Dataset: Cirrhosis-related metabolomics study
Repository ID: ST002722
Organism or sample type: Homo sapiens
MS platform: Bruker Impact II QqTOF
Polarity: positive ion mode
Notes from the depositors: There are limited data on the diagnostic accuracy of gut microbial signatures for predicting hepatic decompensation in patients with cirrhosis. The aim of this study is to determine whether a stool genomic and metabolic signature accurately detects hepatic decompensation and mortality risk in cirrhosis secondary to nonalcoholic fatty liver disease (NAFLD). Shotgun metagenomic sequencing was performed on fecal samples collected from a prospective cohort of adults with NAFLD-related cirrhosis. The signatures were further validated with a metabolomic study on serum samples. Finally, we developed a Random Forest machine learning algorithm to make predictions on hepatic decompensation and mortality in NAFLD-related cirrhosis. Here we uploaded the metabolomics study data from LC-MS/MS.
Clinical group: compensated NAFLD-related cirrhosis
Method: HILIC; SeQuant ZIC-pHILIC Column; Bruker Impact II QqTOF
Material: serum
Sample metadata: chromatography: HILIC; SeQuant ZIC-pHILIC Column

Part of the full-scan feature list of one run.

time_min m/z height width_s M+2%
10.69 262.128 1.1e4 18 -
10.69 294.154 1.1e4 16 -
10.69 170.093 9.6e3 19 -
10.69 223.093 9.6e3 15 -
10.69 145.050 6.5e3 9 -
10.69 234.097 4.2e3 13 -
10.69 288.074 3.6e3 9 -
10.69 252.107 3.0e3 14 -
10.69 117.114 2.7e3 26 -
10.74 205.082 3.3e3 10 -
10.74 134.045 3.2e3 12 -
10.79 309.128 1.3e4 28 -
10.79 263.084 3.0e3 13 -
10.91 383.115 4.0e3 9 -
10.92 203.053 6.2e3 11 -
11.16 98.975 2.9e3 28 -
12.05 241.031 4.8e3 11 -
12.67 170.093 1.3e4 45 -
12.67 110.072 2.8e3 49 -
12.69 309.128 2.5e3 12 -
12.72 315.231 3.4e3 17 -
12.77 133.029 2.7e4 10 -
12.77 593.004 2.8e3 8 -
12.88 310.192 2.9e3 15 -
13.03 170.093 1.3e4 32 -
13.04 156.078 1.8e4 79 -
13.50 110.072 3.4e3 80 -
14.40 203.151 7.5e3 22 -
14.59 189.160 5.2e3 19 -
14.78 175.145 5.8e3 17 -
14.94 83.022 2.8e3 157 -
15.30 161.129 1.8e4 15 -
15.76 309.165 9.0e3 22 -
15.97 295.149 4.0e3 12 -
16.14 148.117 1.7e4 16 -
16.17 130.087 8.3e4 16 1
16.18 147.114 2.5e5 16 -
16.18 84.081 8.3e3 16 -
16.18 129.103 4.6e3 15 -
16.18 169.096 4.2e3 22 -
